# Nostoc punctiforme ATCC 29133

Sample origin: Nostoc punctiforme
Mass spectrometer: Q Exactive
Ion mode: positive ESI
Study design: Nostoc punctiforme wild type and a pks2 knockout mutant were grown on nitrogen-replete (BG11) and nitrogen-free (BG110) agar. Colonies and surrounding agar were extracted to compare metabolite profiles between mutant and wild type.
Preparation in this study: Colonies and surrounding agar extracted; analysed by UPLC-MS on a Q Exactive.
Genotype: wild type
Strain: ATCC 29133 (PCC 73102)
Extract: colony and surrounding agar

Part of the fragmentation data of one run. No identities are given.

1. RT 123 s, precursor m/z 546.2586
Mz = [308.1945, 416.8395, 428.8519, 446.8640, 454.8284, 474.7254, 475.2260, 476.8084, 477.8105, 494.8160, 495.8190, 496.8175, 497.7292, 546.2558];
int = [239, 148, 754, 433, 341, 316, 146, 393, 219, 427, 180, 166, 205, 999];

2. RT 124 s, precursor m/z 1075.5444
Mz = [107.9669, 194.8181, 356.8859, 513.2674, 514.2692, 585.2629, 843.0787, 1075.5353];
int = [58, 45, 54, 315, 62, 287, 53, 999];

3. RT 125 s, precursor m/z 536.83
Mz = [107.9667, 167.0545, 239.0938, 282.9041, 299.0600, 300.0598, 301.0577, 415.0348, 428.8527, 467.8013, 468.8094, 477.7900, 485.8120, 495.7942];
int = [228, 263, 111, 136, 999, 264, 131, 185, 128, 357, 160, 150, 334, 431];

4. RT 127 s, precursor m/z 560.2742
Mz = [288.9211, 492.7828, 495.7951, 499.8173, 500.8095, 513.8043, 514.7997, 516.8254, 517.8274, 518.8218, 519.8174, 520.8193, 532.8079, 560.2722];
int = [485, 132, 162, 195, 282, 135, 221, 204, 655, 999, 155, 287, 128, 133];

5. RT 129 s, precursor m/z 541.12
Mz = [107.9670, 282.9026, 370.8748, 428.8521, 429.8521, 430.8477, 446.8615, 447.8590, 448.8604, 452.8265, 466.8182, 476.8099, 496.8184, 541.1190];
int = [88, 171, 106, 373, 208, 311, 215, 83, 194, 221, 348, 183, 93, 999];

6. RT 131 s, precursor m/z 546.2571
Mz = [416.8379, 428.8514, 446.8625, 454.8281, 455.8228, 459.8029, 472.8297, 476.8056, 477.8083, 478.8067, 494.8148, 495.8160, 500.8099, 546.2566];
int = [164, 999, 482, 451, 151, 153, 179, 421, 162, 191, 497, 196, 209, 416];

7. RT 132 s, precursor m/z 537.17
Mz = [107.9668, 167.0549, 282.9027, 299.0605, 300.0611, 300.9136, 301.0581, 415.0368, 428.8513, 446.8620, 467.8004, 485.8092, 495.7935, 496.8034];
int = [201, 318, 184, 999, 291, 166, 166, 204, 685, 779, 247, 208, 264, 133];

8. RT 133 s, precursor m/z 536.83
Mz = [91.0575, 107.9669, 167.0550, 239.0943, 299.0604, 300.0605, 301.0580, 415.0365, 428.8499, 446.8612, 467.8014, 485.8125, 495.7964, 513.8021];
int = [99, 154, 334, 101, 999, 288, 130, 185, 102, 127, 225, 200, 294, 107];

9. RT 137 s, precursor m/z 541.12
Mz = [107.9667, 232.9266, 362.8849, 428.8539, 429.8515, 430.8469, 446.8644, 448.8578, 452.8266, 458.8055, 466.8181, 500.8472, 518.8563, 541.1180];
int = [226, 185, 220, 506, 281, 235, 329, 257, 107, 102, 222, 540, 111, 999];

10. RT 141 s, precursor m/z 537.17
Mz = [91.0575, 167.0551, 299.0602, 300.0602, 301.0586, 359.0269, 415.0320, 428.8514, 446.8623, 467.8006, 485.8133, 492.8277, 495.7931, 496.8044];
int = [164, 351, 999, 254, 209, 141, 243, 765, 566, 136, 250, 71, 226, 70];

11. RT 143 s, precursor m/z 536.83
Mz = [107.9666, 167.0547, 299.0602, 300.0605, 301.0591, 344.9760, 415.0345, 428.8536, 446.8641, 467.8008, 477.7877, 485.8100, 495.7950, 496.8080];
int = [93, 337, 999, 211, 127, 103, 157, 173, 169, 202, 109, 216, 226, 115];

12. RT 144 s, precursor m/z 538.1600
Mz = [107.9671, 167.0546, 299.0599, 300.0616, 301.0596, 410.8409, 428.8516, 429.8516, 446.8622, 447.8636, 452.8300, 464.8728, 485.8146, 495.7961];
int = [172, 318, 487, 264, 168, 149, 999, 195, 748, 160, 125, 159, 162, 176];

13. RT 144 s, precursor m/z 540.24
Mz = [107.9669, 160.0963, 301.0593, 410.8407, 428.8513, 429.8490, 430.8499, 446.8623, 447.8612, 448.8578, 464.8692, 466.8195, 500.8471, 518.8582];
int = [231, 184, 128, 130, 999, 255, 167, 779, 241, 266, 143, 194, 528, 149];

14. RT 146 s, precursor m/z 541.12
Mz = [90.9767, 107.9669, 220.9333, 282.9033, 288.9206, 362.8832, 428.8499, 430.8481, 446.8623, 447.8577, 448.8563, 466.8194, 500.8480, 541.1189];
int = [277, 298, 247, 154, 190, 196, 318, 205, 191, 150, 173, 193, 410, 999];

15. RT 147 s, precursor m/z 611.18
Mz = [90.9768, 107.9668, 158.9634, 204.9559, 220.9338, 226.9504, 272.9431, 282.9030, 288.9205, 300.9140, 304.8945, 340.9301, 350.8912, 355.0691];
int = [720, 96, 534, 97, 132, 999, 862, 100, 313, 81, 88, 125, 106, 110];

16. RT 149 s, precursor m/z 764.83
Mz = [90.9766, 106.9502, 122.9242, 158.9632, 220.1055, 220.9331, 226.9505, 242.9241, 272.9424, 288.9203, 289.9238, 304.8936, 356.9072, 424.8945];
int = [56, 20, 25, 42, 22, 50, 103, 51, 16, 999, 48, 17, 105, 88];

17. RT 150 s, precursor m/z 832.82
Mz = [90.9768, 106.9506, 122.9243, 158.9636, 174.9377, 220.9332, 226.9507, 242.9245, 258.8986, 288.9205, 289.9236, 304.8946, 356.9076, 424.8950];
int = [62, 41, 76, 45, 25, 39, 136, 83, 24, 999, 51, 25, 141, 179];

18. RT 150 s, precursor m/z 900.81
Mz = [90.9766, 106.9505, 122.9243, 158.9635, 174.9376, 226.9506, 242.9242, 258.8985, 288.9203, 289.9232, 304.8951, 356.9076, 424.8947, 425.8993];
int = [70, 67, 119, 59, 40, 177, 141, 50, 999, 49, 29, 197, 401, 28];

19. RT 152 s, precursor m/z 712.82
Mz = [122.9241, 220.9339, 226.9505, 242.9243, 288.9205, 304.8943, 305.9002, 306.8936, 356.9074, 372.8817, 373.8970, 424.8938, 440.8693, 441.8839];
int = [48, 57, 115, 64, 955, 999, 61, 46, 94, 76, 57, 77, 51, 49];

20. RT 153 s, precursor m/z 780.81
Mz = [226.9504, 242.9237, 288.9203, 304.8942, 305.9038, 356.9079, 372.8813, 373.8950, 424.8947, 440.8702, 441.8844, 482.8248, 550.8128, 620.7700];
int = [135, 99, 998, 999, 58, 190, 128, 68, 270, 208, 159, 53, 97, 57];

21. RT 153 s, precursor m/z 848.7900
Mz = [226.9497, 288.9204, 304.8945, 356.9069, 372.8817, 424.8947, 440.8692, 441.8844, 550.8134, 618.7997, 620.7738, 688.7388, 738.6953, 756.6987];
int = [189, 999, 719, 181, 129, 443, 292, 334, 110, 109, 111, 110, 124, 106];

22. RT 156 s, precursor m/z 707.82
Mz = [90.9770, 96.0369, 106.9290, 107.9668, 123.9404, 158.9626, 164.8493, 220.9336, 288.9205, 304.8950, 305.9123, 350.8909, 366.8633, 418.8775];
int = [264, 42, 53, 202, 43, 70, 43, 214, 999, 219, 70, 909, 76, 649];

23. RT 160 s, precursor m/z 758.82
Mz = [85.0286, 97.0284, 127.0389, 145.0491, 263.0589, 272.0638, 344.0839, 353.0896, 425.1100, 434.1167, 515.1414, 555.1204, 555.6252, 677.1924];
int = [355, 133, 240, 276, 176, 194, 624, 999, 662, 537, 298, 196, 81, 156];

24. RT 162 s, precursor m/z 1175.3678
Mz = [353.0896, 423.0793, 434.1178, 441.0889, 585.1321, 596.6692, 689.2072, 747.1832, 748.1855, 851.2602, 1013.3124, 1014.3156, 1015.3271, 1175.3647];
int = [32, 66, 34, 47, 264, 35, 67, 708, 67, 100, 999, 421, 36, 586];

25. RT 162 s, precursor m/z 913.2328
Mz = [279.0369, 321.0475, 333.0471, 345.0478, 363.0574, 405.0687, 423.0788, 424.0826, 441.0895, 442.0919, 585.1312, 586.1348, 587.1368, 603.1414];
int = [13, 19, 18, 17, 18, 17, 194, 26, 177, 25, 999, 236, 21, 15];

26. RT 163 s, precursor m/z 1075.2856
Mz = [148.0600, 333.0492, 353.0899, 393.0685, 423.0789, 424.0818, 434.1154, 441.0895, 585.1315, 586.1342, 689.2054, 747.1832, 748.1862, 749.1893];
int = [23, 27, 22, 34, 140, 25, 45, 130, 513, 113, 28, 999, 270, 28];

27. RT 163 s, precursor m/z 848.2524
Mz = [145.0489, 325.1116, 353.0900, 354.0922, 434.1161, 515.1420, 585.1317, 605.1737, 605.6744, 686.1997, 686.7014, 687.2027, 767.2261, 767.7283];
int = [133, 89, 999, 89, 630, 80, 128, 175, 88, 647, 389, 180, 145, 90];

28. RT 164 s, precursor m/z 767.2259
Mz = [272.0638, 344.0849, 353.0900, 354.0923, 362.0953, 423.0788, 434.1161, 441.0898, 483.0999, 524.1477, 585.1316, 605.1738, 605.6755, 606.1143];
int = [46, 41, 999, 89, 50, 144, 237, 142, 50, 77, 107, 295, 159, 55];

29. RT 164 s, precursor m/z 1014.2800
Mz = [85.0288, 349.0688, 423.0795, 424.0815, 441.0898, 527.1555, 585.1314, 586.1350, 587.1360, 603.1418, 689.2065, 851.2598, 852.2648, 853.2632];
int = [12, 33, 109, 24, 133, 24, 999, 210, 13, 12, 34, 467, 194, 73];

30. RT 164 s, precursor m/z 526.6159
Mz = [85.0288, 185.0412, 270.0317, 305.0439, 312.0429, 314.0497, 321.0480, 345.1023, 353.0911, 365.1039, 366.1071, 386.0705, 393.0692, 395.0742];
int = [19, 16, 16, 33, 38, 64, 44, 21, 16, 999, 124, 46, 24, 25];

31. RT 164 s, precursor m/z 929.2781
Mz = [353.0899, 423.0792, 434.1162, 435.1184, 441.0899, 515.1424, 516.1455, 585.1316, 586.1352, 596.1687, 596.6696, 747.1836, 767.2267, 767.7265];
int = [167, 93, 726, 100, 74, 430, 64, 999, 95, 105, 50, 53, 104, 67];

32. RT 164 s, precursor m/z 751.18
Mz = [261.0263, 279.0374, 321.0478, 333.0475, 345.0475, 363.0580, 381.0681, 405.0689, 423.0789, 424.0821, 441.0894, 442.0930, 483.0999, 585.1320];
int = [55, 121, 55, 96, 120, 129, 60, 110, 999, 150, 840, 152, 105, 73];

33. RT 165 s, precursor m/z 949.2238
Mz = [229.0278, 247.0382, 259.0380, 265.0482, 277.0480, 289.0484, 307.0588, 331.0590, 349.0693, 350.0723, 367.0796, 368.0839, 385.0899, 409.0915];
int = [152, 770, 148, 234, 156, 266, 678, 253, 999, 110, 946, 111, 194, 176];

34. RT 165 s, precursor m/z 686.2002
Mz = [127.0387, 145.0490, 163.0595, 272.0639, 281.0692, 344.0848, 353.0901, 354.0923, 362.0952, 434.1163, 443.1218, 524.1479, 524.6498, 525.1507];
int = [58, 143, 50, 93, 45, 40, 999, 79, 64, 175, 102, 321, 141, 63];

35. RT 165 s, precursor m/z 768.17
Mz = [85.0286, 272.0642, 281.0689, 344.0866, 353.0901, 354.0924, 355.0879, 362.0951, 423.0788, 434.1166, 441.0898, 442.0929, 483.0989, 606.1158];
int = [53, 89, 55, 42, 999, 110, 38, 57, 322, 218, 323, 50, 45, 40];

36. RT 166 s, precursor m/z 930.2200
Mz = [321.0473, 344.0844, 353.0898, 423.0788, 434.1162, 435.1191, 441.0903, 515.1422, 516.1456, 527.1556, 585.1315, 586.1356, 596.1694, 596.6713];
int = [74, 73, 302, 420, 593, 82, 233, 351, 81, 77, 999, 289, 103, 69];

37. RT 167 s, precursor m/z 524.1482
Mz = [85.0287, 97.0286, 127.0387, 145.0490, 163.0595, 272.0639, 281.0690, 321.0470, 325.1112, 345.1147, 353.0901, 362.0952, 363.0970, 443.1213];
int = [179, 42, 127, 322, 121, 203, 180, 40, 39, 37, 224, 999, 115, 147];

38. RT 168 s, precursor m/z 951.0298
Mz = [247.0382, 289.0489, 307.0599, 349.0689, 365.1032, 367.0797, 405.0261, 434.9506, 512.9252, 567.0789, 578.9901, 597.0012, 663.0641, 759.0519];
int = [865, 416, 687, 999, 338, 996, 520, 289, 371, 539, 332, 603, 262, 290];

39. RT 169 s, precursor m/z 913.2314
Mz = [321.0472, 333.0480, 345.0484, 363.0569, 365.1038, 393.0714, 423.0790, 424.0837, 441.0895, 442.0937, 585.1317, 586.1351, 603.1371, 851.2341];
int = [24, 23, 10, 20, 31, 11, 200, 18, 179, 23, 999, 251, 21, 40];

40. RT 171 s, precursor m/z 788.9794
Mz = [107.9671, 134.0322, 140.0671, 247.0386, 346.0394, 349.0698, 367.0792, 416.9377, 428.8509, 434.9475, 446.8632, 467.2092, 494.9190, 512.9257];
int = [83, 120, 176, 103, 814, 215, 90, 193, 210, 290, 215, 999, 260, 289];

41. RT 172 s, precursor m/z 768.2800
Mz = [58.0657, 112.0504, 128.0704, 353.0901, 360.1745, 370.1599, 388.1685, 423.0787, 427.2169, 434.1165, 441.0898, 445.2272, 446.2312, 606.1184];
int = [64, 48, 96, 349, 386, 236, 84, 285, 108, 119, 213, 999, 193, 53];

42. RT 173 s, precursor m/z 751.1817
Mz = [261.0278, 279.0370, 321.0478, 333.0479, 345.0512, 363.0588, 405.0698, 423.0789, 424.0824, 441.0897, 442.0924, 464.1036, 483.0988, 585.1277];
int = [63, 136, 61, 106, 115, 129, 103, 999, 143, 871, 157, 68, 93, 73];

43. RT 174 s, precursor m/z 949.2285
Mz = [205.0286, 247.0384, 265.0497, 277.0495, 289.0514, 307.0595, 325.0696, 331.0597, 349.0692, 367.0791, 368.0836, 385.0892, 409.0881, 511.1233];
int = [97, 796, 219, 186, 145, 668, 82, 401, 949, 999, 85, 108, 158, 85];

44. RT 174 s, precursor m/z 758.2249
Mz = [272.0975, 344.0850, 353.0905, 425.1116, 434.1120, 506.1368, 515.1426, 555.1207, 596.1678, 596.6721, 677.1937, 677.6971, 678.1946, 689.2051];
int = [271, 274, 448, 560, 415, 245, 409, 187, 632, 292, 999, 511, 245, 392];

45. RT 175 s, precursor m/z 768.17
Mz = [92.0462, 353.0907, 360.1754, 370.1593, 423.0793, 424.0843, 427.2169, 434.1163, 441.0900, 445.2274, 446.2289, 483.1020, 585.1337, 606.1179];
int = [164, 866, 292, 198, 999, 85, 92, 256, 903, 777, 111, 178, 100, 83];

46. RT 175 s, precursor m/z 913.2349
Mz = [107.9667, 363.0590, 405.0688, 423.0791, 424.0830, 441.0887, 442.0936, 585.1312, 586.1349, 587.1387, 603.1374];
int = [12, 16, 13, 179, 23, 167, 28, 999, 232, 13, 13];

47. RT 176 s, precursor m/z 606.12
Mz = [127.0391, 136.0616, 272.0638, 277.0003, 279.0371, 281.0706, 321.0472, 345.0477, 353.0898, 354.0936, 423.0800, 444.0645, 445.0702, 548.7955];
int = [62, 134, 206, 107, 244, 122, 701, 295, 698, 61, 354, 999, 153, 61];

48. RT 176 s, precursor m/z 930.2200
Mz = [72.8966, 92.0466, 107.9669, 125.8599, 353.0885, 423.0797, 434.1153, 441.0903, 585.1315, 586.1351, 721.9442, 790.6205];
int = [25, 146, 33, 25, 30, 191, 154, 188, 999, 210, 36, 33];

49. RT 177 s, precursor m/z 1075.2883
Mz = [107.9667, 172.8499, 249.2752, 423.0773, 441.0880, 585.1318, 586.1359, 633.1627, 747.1823, 748.1868];
int = [40, 36, 40, 160, 84, 581, 74, 40, 999, 336];

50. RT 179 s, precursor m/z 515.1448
Mz = [85.0287, 127.0387, 263.0587, 272.0641, 281.0690, 344.0848, 353.0898, 353.1244, 354.0926, 425.1104, 428.8470, 434.1162, 435.1184, 450.8385];
int = [85, 83, 58, 180, 56, 126, 889, 50, 77, 53, 64, 999, 141, 40];

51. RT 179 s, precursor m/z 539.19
Mz = [198.0611, 359.1296, 360.1325, 410.8432, 428.8513, 429.8500, 430.8476, 446.8620, 447.8621, 448.8564, 451.8666, 464.8732, 523.0946, 539.1926];
int = [49, 999, 161, 39, 517, 122, 110, 445, 111, 76, 35, 57, 36, 444];

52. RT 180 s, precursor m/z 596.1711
Mz = [85.0286, 229.0921, 254.0872, 256.1033, 272.0638, 272.0974, 353.0901, 425.1118, 434.1152, 435.1180, 515.1428, 516.1458, 527.1543, 539.1934];
int = [91, 159, 110, 156, 94, 216, 574, 142, 999, 118, 870, 129, 195, 115];

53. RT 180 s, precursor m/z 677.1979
Mz = [140.0676, 298.0805, 344.0849, 353.0902, 425.1100, 434.1163, 515.1431, 516.1430, 522.1457, 548.1906, 596.1699, 596.6697, 597.1712, 642.1920];
int = [321, 251, 334, 628, 343, 789, 641, 250, 413, 280, 999, 506, 288, 651];

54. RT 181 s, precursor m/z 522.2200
Mz = [102.0914, 139.0860, 157.0965, 184.1687, 301.1378, 302.1947, 319.1489, 335.0931, 463.1765, 464.1814, 485.3564, 486.3592, 487.3621, 522.2149];
int = [72, 116, 125, 19, 23, 27, 12, 27, 51, 10, 999, 274, 54, 33];

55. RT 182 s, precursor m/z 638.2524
Mz = [101.0597, 156.0510, 210.0615, 236.0768, 254.0873, 255.0903, 272.0976, 273.1006, 416.1390, 434.1493, 599.3888];
int = [12, 135, 82, 26, 597, 67, 999, 108, 23, 39, 11];

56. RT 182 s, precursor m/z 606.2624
Mz = [165.0633, 166.0717, 196.0822, 220.0819, 222.0977, 238.0924, 239.0956, 240.1080, 241.1110, 256.1029, 548.1931];
int = [10, 12, 113, 50, 46, 326, 65, 999, 106, 14, 18];

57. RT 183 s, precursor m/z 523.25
Mz = [102.0914, 139.0860, 157.0965, 158.1005, 184.1684, 301.1382, 302.1950, 319.1487, 335.0937, 463.1769, 485.3564, 486.3595, 487.3618, 488.3663];
int = [87, 155, 157, 14, 19, 26, 30, 14, 23, 39, 999, 456, 77, 12];

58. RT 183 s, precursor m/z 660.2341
Mz = [107.9667, 140.0673, 276.1429, 294.0797, 326.7736, 389.1414, 407.1509, 463.1775, 532.1962, 533.1984, 605.8433, 617.2241, 618.2242, 660.2298];
int = [10, 13, 10, 11, 10, 18, 13, 32, 20, 13, 11, 195, 58, 999];

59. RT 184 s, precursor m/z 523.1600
Mz = [101.0598, 102.0914, 139.0861, 157.0966, 184.1690, 301.1379, 302.1945, 335.0947, 463.1770, 479.1424, 485.3563, 486.3594, 487.3621, 523.1592];
int = [19, 86, 161, 194, 16, 32, 29, 22, 66, 17, 999, 435, 70, 75];

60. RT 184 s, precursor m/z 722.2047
Mz = [140.0676, 321.0842, 363.0939, 495.1356, 513.1502, 514.1535, 556.1549, 557.1555, 615.1787, 616.1797, 617.1889, 633.1904, 658.1897, 660.2036];
int = [28, 124, 107, 42, 152, 34, 999, 248, 410, 116, 34, 28, 31, 85];

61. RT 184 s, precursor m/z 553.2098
Mz = [169.0601, 187.0707, 201.0863, 373.1446, 389.1412, 407.1509, 408.1548, 463.1772, 477.1532, 493.1875, 495.2033, 521.1813, 522.1856, 553.2078];
int = [37, 88, 9, 16, 37, 97, 18, 42, 9, 16, 46, 138, 25, 999];

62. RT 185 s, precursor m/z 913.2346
Mz = [84.9461, 92.9429, 108.1260, 423.0797, 441.0910, 530.1465, 585.1310, 586.1321, 715.4231, 836.9866];
int = [18, 19, 20, 202, 192, 23, 999, 257, 23, 22];

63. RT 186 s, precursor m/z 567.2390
Mz = [80.9484, 92.0460, 107.9670, 141.0545, 183.0757, 201.0861, 202.0900, 428.8517, 446.8633, 481.1870, 482.1901, 485.3568, 486.3561, 523.0961];
int = [36, 39, 42, 36, 435, 999, 85, 197, 128, 161, 36, 245, 109, 42];

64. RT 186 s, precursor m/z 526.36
Mz = [102.0914, 279.0736, 303.0741, 321.0842, 333.0832, 347.0993, 363.0934, 365.1042, 366.1084, 405.1051, 461.1302, 479.1416, 480.1429, 481.1544];
int = [90, 143, 54, 204, 61, 130, 82, 999, 110, 127, 143, 211, 59, 80];

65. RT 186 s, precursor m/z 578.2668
Mz = [140.0675, 209.8700, 212.1133, 213.1161, 238.0918, 240.1078, 261.0544, 321.0469, 374.1650, 441.4452, 460.8281, 463.1771, 495.2012, 508.8190];
int = [407, 51, 999, 51, 71, 73, 57, 77, 206, 49, 63, 232, 819, 57];

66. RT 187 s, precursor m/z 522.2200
Mz = [85.0287, 102.0912, 127.0387, 139.0861, 145.0493, 157.0966, 335.0935, 400.8509, 452.8276, 463.1762, 485.3565, 486.3599, 487.3622, 522.2147];
int = [51, 68, 41, 194, 90, 224, 39, 42, 30, 129, 999, 273, 55, 95];

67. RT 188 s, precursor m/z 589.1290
Mz = [238.0923, 261.0261, 279.0364, 297.0481, 303.0369, 321.0476, 333.0462, 345.0484, 346.0518, 363.0578, 365.0711, 423.0793, 424.0851, 516.8264];
int = [136, 252, 225, 125, 52, 587, 70, 620, 136, 259, 39, 999, 153, 149];

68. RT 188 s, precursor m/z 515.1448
Mz = [272.0645, 281.0689, 344.0850, 353.0895, 353.1259, 354.0935, 428.8446, 434.1163, 435.1181, 444.8385, 446.8596, 450.8369, 490.8326, 492.8311];
int = [194, 84, 124, 911, 112, 100, 163, 999, 177, 85, 132, 160, 92, 76];

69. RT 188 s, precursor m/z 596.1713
Mz = [92.0467, 127.0385, 272.0643, 344.0868, 353.0902, 357.0670, 425.1109, 434.1161, 435.1192, 514.7776, 515.1425, 516.1441, 527.1551, 532.7862];
int = [45, 46, 123, 185, 616, 76, 124, 931, 168, 47, 999, 152, 154, 44];

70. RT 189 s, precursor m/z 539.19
Mz = [80.9484, 301.0586, 359.1302, 368.8865, 410.8415, 428.8519, 429.8539, 430.8502, 446.8621, 447.8623, 448.8582, 464.8740, 481.1882, 539.1917];
int = [110, 101, 90, 105, 127, 999, 195, 200, 743, 162, 222, 195, 107, 383];

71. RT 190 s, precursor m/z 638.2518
Mz = [80.9482, 82.9456, 112.0505, 140.0684, 156.0517, 210.0623, 236.0770, 254.0874, 255.0916, 272.0979, 273.1013, 318.9826, 336.9972, 522.8101];
int = [129, 29, 24, 25, 128, 81, 25, 602, 75, 999, 95, 110, 30, 23];

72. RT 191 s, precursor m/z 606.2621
Mz = [80.9481, 152.0562, 164.9197, 186.0758, 196.0822, 220.0822, 222.0985, 238.0928, 239.0954, 240.1081, 241.1115, 501.1213, 525.1419, 537.0997];
int = [178, 285, 72, 28, 125, 41, 29, 435, 81, 999, 88, 40, 39, 75];

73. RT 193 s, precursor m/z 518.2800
Mz = [80.9482, 82.9450, 91.0573, 101.0596, 167.0547, 299.0603, 300.0617, 344.9753, 353.1244, 359.0265, 386.8505, 415.0346, 428.8445, 442.8244];
int = [575, 212, 92, 77, 386, 999, 225, 293, 70, 84, 197, 94, 97, 239];

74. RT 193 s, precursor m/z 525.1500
Mz = [80.9482, 139.0860, 279.0742, 321.0842, 347.0995, 365.1057, 405.1050, 428.8290, 446.8375, 461.1312, 479.1423, 485.3556, 486.3589, 487.3598];
int = [352, 166, 354, 481, 340, 999, 311, 236, 218, 425, 627, 950, 542, 243];

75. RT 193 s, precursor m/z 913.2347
Mz = [80.9483, 143.0130, 163.9276, 301.3669, 304.1853, 423.0795, 441.0893, 585.1327, 586.1341, 729.5294, 739.0176, 767.8144];
int = [91, 43, 49, 61, 49, 209, 87, 999, 307, 53, 53, 60];

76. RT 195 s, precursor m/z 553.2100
Mz = [80.9481, 92.0463, 386.8523, 393.0718, 407.1510, 434.8261, 444.8192, 454.8247, 463.1797, 472.8218, 495.2028, 496.2065, 521.1819, 553.2084];
int = [314, 83, 68, 54, 90, 65, 53, 56, 77, 171, 505, 82, 80, 999];

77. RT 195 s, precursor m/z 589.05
Mz = [80.9484, 92.0389, 261.0274, 279.0370, 296.9526, 297.0474, 321.0485, 329.0124, 345.0477, 363.0577, 423.0789, 426.9892, 516.8215, 524.7896];
int = [445, 123, 147, 274, 124, 94, 597, 94, 762, 294, 999, 477, 151, 91];

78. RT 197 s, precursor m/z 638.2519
Mz = [80.9482, 156.0508, 164.9193, 210.0607, 254.0871, 255.0895, 272.0974, 273.1011, 318.9866, 416.1396, 463.1725, 537.7712, 538.7579, 544.7526];
int = [22, 114, 20, 77, 646, 78, 999, 132, 22, 19, 20, 19, 21, 20];

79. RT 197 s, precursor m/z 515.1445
Mz = [272.0639, 335.1157, 344.0844, 353.0898, 353.1270, 428.8464, 434.1165, 435.1204, 444.8248, 446.8596, 450.8377, 452.8281, 454.8086, 472.8209];
int = [180, 111, 109, 726, 192, 188, 999, 162, 153, 143, 218, 146, 108, 165];

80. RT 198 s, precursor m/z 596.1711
Mz = [92.0464, 272.0642, 344.0850, 353.0897, 434.1152, 486.7990, 500.7656, 515.1424, 518.7860, 526.7815, 532.8002, 550.8146, 554.7748, 556.7620];
int = [100, 206, 200, 738, 999, 158, 97, 954, 176, 172, 261, 127, 155, 163];

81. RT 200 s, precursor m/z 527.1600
Mz = [80.9482, 82.9454, 321.0844, 365.1042, 366.1073, 368.8849, 405.1047, 410.8431, 428.8521, 446.8620, 451.8671, 464.8728, 479.1411, 527.1569];
int = [124, 55, 73, 800, 123, 112, 35, 120, 999, 737, 91, 119, 83, 461];

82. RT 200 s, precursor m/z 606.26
Mz = [138.0548, 152.0560, 186.0753, 196.0825, 204.0860, 238.0924, 239.0955, 240.1080, 241.1111, 504.8008, 522.8090, 540.8169, 548.7988, 566.8082];
int = [70, 107, 107, 69, 161, 419, 66, 999, 109, 58, 97, 70, 333, 418];

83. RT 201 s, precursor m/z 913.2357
Mz = [80.9481, 295.1313, 377.9296, 441.0904, 518.7695, 585.1307, 586.1317, 663.3670];
int = [116, 68, 62, 95, 61, 999, 109, 74];

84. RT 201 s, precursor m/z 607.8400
Mz = [80.9482, 82.9453, 97.0284, 138.0546, 152.0559, 168.0651, 186.0753, 196.0821, 204.0858, 240.1086, 241.1106, 548.7973, 549.7934, 566.8088];
int = [302, 42, 75, 170, 66, 238, 298, 146, 394, 999, 139, 208, 43, 327];

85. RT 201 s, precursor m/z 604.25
Mz = [80.9482, 82.9451, 92.0390, 152.0566, 168.0670, 220.0824, 238.0925, 239.0950, 240.1081, 419.2035, 430.8419, 504.7968, 522.8066, 537.1072];
int = [327, 63, 55, 72, 29, 111, 999, 53, 338, 35, 41, 55, 66, 36];

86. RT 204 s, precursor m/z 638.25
Mz = [107.9665, 254.0869, 272.0979, 273.1013, 318.9852, 434.1486, 498.7644, 522.7457, 531.7512, 546.7698, 550.7423, 556.7567, 560.7214, 574.7632];
int = [50, 551, 999, 56, 130, 122, 49, 56, 50, 73, 46, 246, 52, 79];

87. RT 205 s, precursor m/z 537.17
Mz = [80.9481, 107.9667, 167.0545, 299.0605, 300.0599, 301.0581, 368.8203, 415.0348, 428.8536, 446.8647, 450.7871, 468.7901, 474.7942, 492.8119];
int = [321, 155, 299, 999, 227, 120, 144, 184, 413, 439, 122, 118, 408, 144];

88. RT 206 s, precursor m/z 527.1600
Mz = [80.9481, 107.9668, 136.0616, 365.1042, 366.1081, 368.8843, 410.8413, 428.8524, 430.8277, 446.8635, 451.8647, 464.8727, 503.7769, 527.1565];
int = [155, 237, 49, 999, 135, 115, 113, 993, 63, 736, 60, 62, 55, 600];

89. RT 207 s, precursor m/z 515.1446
Mz = [107.9668, 353.0893, 353.1266, 428.8405, 434.1161, 444.8232, 446.8498, 450.8409, 452.8270, 454.8069, 472.8134, 474.8021, 490.8275, 492.8255];
int = [289, 771, 356, 271, 999, 280, 220, 318, 201, 167, 361, 171, 175, 267];

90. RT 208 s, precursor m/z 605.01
Mz = [73.9496, 92.0395, 107.9669, 152.0563, 237.0147, 238.0923, 240.1076, 260.9261, 313.7443, 321.0467, 444.0664, 487.7836, 535.7597, 547.7675];
int = [58, 159, 131, 816, 77, 969, 999, 71, 72, 85, 75, 76, 72, 93];

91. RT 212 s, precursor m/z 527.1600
Mz = [92.0464, 97.0285, 107.9667, 136.0613, 365.1039, 366.1091, 368.8846, 410.8419, 428.8514, 439.8442, 446.8620, 459.8043, 464.8699, 527.1549];
int = [54, 32, 81, 39, 481, 103, 83, 106, 999, 32, 692, 34, 104, 325];
